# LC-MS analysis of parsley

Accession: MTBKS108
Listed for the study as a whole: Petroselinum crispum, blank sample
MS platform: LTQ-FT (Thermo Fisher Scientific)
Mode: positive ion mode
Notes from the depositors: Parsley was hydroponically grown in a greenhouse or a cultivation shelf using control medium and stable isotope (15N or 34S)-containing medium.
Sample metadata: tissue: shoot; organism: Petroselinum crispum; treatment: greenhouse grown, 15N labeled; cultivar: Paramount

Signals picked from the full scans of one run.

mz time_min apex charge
423.1993 42.81 1.4e5 1
522.2912 42.84 1.3e5 1
453.2516 42.93 2.3e5 1
527.2287 42.93 1.9e5 1
534.3307 42.93 1.5e5 1
506.2983 42.96 2.7e6 1
430.1343 43.00 3.7e5 1
578.3385 43.00 2.6e5 1
691.2365 43.10 4.1e5 1
608.3854 43.10 3.1e5 1
484.2754 43.10 2.0e5 1
549.2537 43.16 1.2e6 1
727.2084 43.16 1.5e5 1
480.2441 43.20 1.6e5 1
691.2365 43.37 4.2e5 1
611.1609 43.37 1.3e5 1
503.1906 43.44 1.7e6 1
538.2284 43.44 3.2e5 1
522.2912 43.44 1.3e5 1
608.2187 43.47 4.2e5 1
520.2779 43.59 1.7e6 1
541.2080 43.59 2.0e5 1
485.2415 43.62 1.8e5 1
437.1784 43.65 2.2e5 1
416.2485 43.68 2.0e6 1
471.1497 43.68 3.9e5 1
564.3592 43.68 2.8e5 1
399.2225 43.68 2.6e5 1
488.1763 43.72 5.5e5 1
550.3247 43.78 2.6e6 1
497.2779 43.78 2.6e5 1
571.2553 43.78 1.8e5 1
578.3571 43.78 1.4e5 1
467.2255 43.91 1.9e5 1
446.2952 43.94 3.1e6 1
429.2693 43.94 4.2e5 1
697.1980 43.94 3.0e5 1
503.2483 44.15 7.7e5 1
371.2063 44.18 3.2e5 1
434.2021 44.22 1.3e5 1
499.1811 44.25 2.4e5 1
516.2076 44.25 1.6e5 1
374.1445 44.28 1.9e5 1
503.1914 44.28 1.3e5 1
467.2850 44.38 3.2e5 1
349.0711 44.38 1.4e5 1
564.3041 44.41 1.0e6 1
608.3855 44.48 2.7e5 1
581.1504 44.48 2.5e5 1
594.3506 44.52 2.3e6 1
541.3043 44.52 1.7e5 1
615.2811 44.52 1.5e5 1
404.1916 44.58 2.2e5 1
388.2359 44.71 7.4e5 1
481.2048 44.74 1.3e5 1
460.2746 44.77 1.9e6 1
443.2488 44.77 2.1e5 1
694.2195 44.84 3.7e5 1
436.2180 44.84 2.0e5 1
490.3214 44.90 3.8e6 1
473.2957 44.90 4.7e5 1
787.2088 44.90 4.2e5 1
511.2519 44.90 1.7e5 1
817.2198 44.90 1.4e5 1
681.1622 44.94 1.7e5 1
505.2637 45.04 3.0e6 1
373.2220 45.04 6.8e5 1
638.3772 45.17 1.4e6 1
608.3307 45.17 8.7e5 1
652.4120 45.17 1.6e5 1
434.2023 45.17 1.3e5 1
433.1128 45.28 4.7e5 1
847.2297 45.28 1.5e5 1
817.2185 45.31 3.4e5 1
783.2430 45.31 1.7e5 1
414.2333 45.31 1.3e5 1
567.1711 45.34 1.5e5 1
695.1453 45.41 6.6e5 1
813.2090 45.45 2.8e5 1
450.1970 45.51 3.9e5 1
433.1704 45.54 6.2e5 1
430.1343 45.60 1.1e6 1
845.2722 45.60 2.9e5 1
635.2553 45.60 2.4e5 1
681.2245 45.60 1.7e5 1
497.1142 45.63 2.2e5 1
842.2364 45.63 2.1e5 1
325.1129 45.63 1.4e5 -
432.2621 45.66 2.2e6 1
697.1619 45.66 5.8e5 1
413.1079 45.66 5.0e5 1
825.2097 45.66 3.1e5 1
460.2940 45.66 1.3e5 1
651.1565 45.66 1.2e5 1
667.1513 45.69 3.8e5 1
900.2789 45.69 3.2e5 1
555.1560 45.69 2.9e5 1
883.2515 45.69 2.7e5 1
397.2255 45.69 2.5e5 1
517.3224 45.72 3.2e5 1
941.2946 45.72 3.0e5 1
719.2041 45.72 2.9e5 1
325.1131 45.72 1.9e5 1
488.1759 45.75 2.6e6 1
471.1494 45.75 2.4e6 1
534.3482 45.75 2.2e6 1
307.1022 45.75 1.4e6 1
504.3019 45.75 6.3e5 1
777.2463 45.75 3.5e5 1
682.4050 45.75 3.3e5 1
613.1983 45.75 3.3e5 1
958.3205 45.75 3.0e5 1
348.1291 45.75 2.3e5 1
289.0919 45.75 1.2e5 1
669.2712 45.79 1.5e5 1
652.3578 45.82 7.4e5 1
1035.3007 45.82 3.9e5 1
977.2590 45.85 2.1e5 1
589.1928 45.88 1.2e5 1
565.1417 45.91 6.1e5 -
565.1542 45.98 2.3e7 1
566.1450 46.01 1.9e5 1
565.1254 46.01 1.7e5 1
1129.3033 46.14 2.1e6 1
726.4315 46.31 1.9e5 1
696.3840 46.37 6.3e5 1
446.1661 46.40 4.3e5 1
429.1393 46.43 4.8e5 1
578.3745 46.46 1.7e6 1
561.3491 46.49 1.8e5 1
476.2879 46.52 5.1e6 1
441.2517 46.52 4.7e5 1
497.2186 46.52 1.4e5 1
504.3206 46.52 1.3e5 1
1159.3168 46.56 2.6e5 1
548.3286 46.56 2.1e5 1
449.1083 46.59 1.4e5 1
595.1648 46.62 4.9e6 1
1189.3284 46.62 4.9e5 1
488.1766 46.76 1.5e5 1
667.1499 46.83 1.3e6 1
697.1620 46.90 2.3e5 1
740.4104 46.94 3.2e5 1
595.1508 47.00 2.3e5 1
595.1648 47.03 9.4e6 1
1189.3261 47.03 1.3e6 1
622.4006 47.13 1.4e6 1
605.3754 47.13 1.3e5 1
520.3140 47.26 5.3e6 1
485.2778 47.26 6.4e5 1
373.2223 47.29 1.9e5 1
541.2448 47.29 1.4e5 1
520.3035 47.29 1.4e5 1
438.2336 47.32 2.9e5 1
535.1089 47.32 1.2e5 1
784.4372 47.43 1.3e5 1
651.1543 47.46 6.4e6 1
1301.3079 47.50 2.0e5 1
666.4271 47.73 5.0e5 1
907.3580 47.73 1.2e5 1
433.1126 47.85 1.4e6 1
564.3401 47.92 6.1e6 1
529.3043 47.92 5.8e5 1
434.2024 47.92 2.3e5 1
585.2710 47.92 1.5e5 1
683.2864 47.95 2.2e5 1
1301.3100 48.13 1.5e6 1
651.1365 48.28 1.3e6 -
653.1424 48.28 1.5e5 1
651.1541 48.31 7.4e7 1
710.4566 48.31 1.8e5 1
646.2444 48.31 1.7e5 1
656.1390 48.31 1.5e5 -
652.1414 48.37 7.6e5 -
490.1932 48.45 1.7e5 1
608.3673 48.54 3.9e6 1
573.3317 48.58 3.5e5 1
599.2268 48.61 2.5e5 1
1331.3195 48.81 4.5e5 1
434.2026 48.93 3.6e5 1
417.1760 48.97 2.2e5 1
652.3929 49.10 2.9e6 1
617.3577 49.10 3.2e5 1
457.2075 49.10 1.5e5 1
681.1650 49.23 2.3e7 1
1361.3300 49.23 1.1e6 1
681.1464 49.26 7.4e5 1
681.1870 49.26 2.1e5 1
551.1406 49.35 1.3e5 1
446.1660 49.38 6.9e5 1
683.2845 49.42 2.8e6 1
429.1396 49.42 3.2e5 1
682.2895 49.42 2.7e5 -
411.1290 49.45 1.4e5 1
1109.3023 49.45 1.4e5 1
696.4189 49.58 2.3e6 1
661.3841 49.58 1.2e5 1
737.1546 49.79 8.4e6 1
737.1314 49.82 2.0e5 1
1473.3114 49.82 1.3e5 1
